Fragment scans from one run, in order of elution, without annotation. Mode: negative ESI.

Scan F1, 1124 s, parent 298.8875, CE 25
94.9236: 100, 104.9521: 31, 102.9552: 24, 238.9831: 9

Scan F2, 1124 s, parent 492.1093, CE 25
456.1324: 100, 492.1068: 35, 220.8535: 32, 381.1091: 7, 204.1183: 6, 448.9284: 6, 387.9849: 6, 307.8717: 5, 84.0984: 5, 271.0555: 5

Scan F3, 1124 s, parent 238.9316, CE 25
102.9556: 100, 195.1387: 11, 112.9839: 8, 113.1156: 5, 201.9262: 4, 164.8944: 4, 86.9129: 3

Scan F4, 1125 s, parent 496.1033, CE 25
458.1302: 100, 496.1027: 87, 460.1256: 81, 222.8525: 40

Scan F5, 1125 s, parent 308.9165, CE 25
104.9527: 100, 220.8527: 32, 112.9839: 14, 85.9528: 11, 229.2883: 11, 118.1157: 10

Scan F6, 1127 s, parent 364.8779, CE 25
92.9267: 100, 102.9558: 91, 228.9033: 26, 114.0614: 17

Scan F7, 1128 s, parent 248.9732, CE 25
248.9731: 100, 112.9844: 2

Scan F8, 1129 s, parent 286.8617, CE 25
92.9266: 100, 102.9553: 10, 107.0158: 6, 150.8857: 5, 231.8409: 5, 94.9235: 5, 200.9280: 5, 86.0941: 5

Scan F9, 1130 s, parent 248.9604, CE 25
112.9843: 100

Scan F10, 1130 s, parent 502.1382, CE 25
456.1310: 100, 220.8524: 44, 366.9066: 19, 284.7437: 18

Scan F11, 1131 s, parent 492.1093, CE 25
456.1325: 100, 492.1081: 34, 220.8532: 25, 383.0997: 9, 308.7192: 5, 89.8891: 5

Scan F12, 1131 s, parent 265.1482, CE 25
265.1479: 100, 96.9585: 7, 184.1610: 3, 136.8952: 3, 142.9322: 2

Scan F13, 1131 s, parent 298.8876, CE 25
94.9237: 100, 102.9550: 29, 104.9520: 24, 149.8732: 9

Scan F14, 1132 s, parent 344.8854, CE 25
308.9088: 100, 92.9261: 31, 220.8525: 26, 150.8853: 12, 311.3245: 12, 78.9167: 9

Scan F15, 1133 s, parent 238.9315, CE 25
102.9555: 100, 195.1386: 12, 112.9839: 10, 134.1497: 4, 133.1737: 4

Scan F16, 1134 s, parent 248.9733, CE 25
248.9731: 100, 112.9844: 2

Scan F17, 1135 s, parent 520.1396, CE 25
411.1323: 100, 426.4927: 56, 226.1860: 52, 261.9123: 51, 381.8241: 49, 154.8927: 49

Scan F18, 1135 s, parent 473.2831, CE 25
473.2828: 100, 156.0452: 6, 176.2214: 5, 104.9802: 5, 78.0942: 5

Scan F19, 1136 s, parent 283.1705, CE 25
283.1681: 100, 163.1126: 23, 107.0486: 22, 155.8302: 14, 221.1919: 14, 194.9824: 12, 140.9498: 12, 215.1226: 11, 83.9821: 10

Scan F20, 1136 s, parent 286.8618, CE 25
92.9266: 100, 102.9552: 11, 150.8861: 7, 104.9387: 7, 98.0107: 6

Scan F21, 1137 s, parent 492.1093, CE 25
456.1322: 100, 492.1085: 31, 220.8524: 31, 383.1030: 9, 381.1063: 9, 162.9950: 5, 429.7139: 4, 330.9391: 4, 116.8428: 4, 401.8931: 4

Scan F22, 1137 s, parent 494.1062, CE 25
458.1295: 100, 494.1056: 69, 456.1320: 46, 222.8506: 31, 217.0077: 9, 247.8769: 9, 383.1009: 8, 93.1267: 7, 155.8422: 7

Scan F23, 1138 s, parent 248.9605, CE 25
112.9844: 100

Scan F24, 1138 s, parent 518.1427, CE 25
409.1360: 100, 119.9458: 27, 125.8720: 27, 482.1602: 22, 175.0413: 19, 435.0760: 19, 213.2677: 16

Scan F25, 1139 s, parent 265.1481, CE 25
265.1479: 100, 96.9585: 5, 138.8528: 3, 128.8528: 3, 221.1917: 3, 110.0451: 3, 219.8442: 3, 79.0246: 3

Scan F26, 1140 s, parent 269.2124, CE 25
269.2124: 100, 92.9265: 48, 94.9237: 37, 152.8837: 12, 150.8866: 8, 149.0959: 8, 223.1131: 7, 107.0490: 7, 90.0378: 7, 113.0459: 6

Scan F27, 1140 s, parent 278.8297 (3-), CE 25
94.9237: 100, 92.9266: 74, 580.9674: 47, 210.8417: 37, 152.8826: 21, 97.4778: 19, 106.0331: 13, 569.7531: 13, 427.6250: 12, 149.8839: 12

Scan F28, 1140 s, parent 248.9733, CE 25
248.9731: 100, 112.9843: 2

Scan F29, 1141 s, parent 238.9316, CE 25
102.9555: 100, 195.1387: 15, 112.9844: 5, 160.8416: 5, 181.0522: 4

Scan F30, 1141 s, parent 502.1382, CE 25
456.1332: 100, 220.8535: 32, 388.7773: 9, 309.0885: 9, 316.6817: 9, 224.0481: 8, 90.8931: 8

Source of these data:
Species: Homo sapiens
Mass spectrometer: Thermo Q Exactive Orbitrap
Run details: blank injection
Sample: strain: RCC4; extract: methanol-chloroform lipid extraction; genotype: control shRNA (shNC); method: negative ion mode; medium: DMEM with 10% fetal bovine serum; material: renal cancer cells
Data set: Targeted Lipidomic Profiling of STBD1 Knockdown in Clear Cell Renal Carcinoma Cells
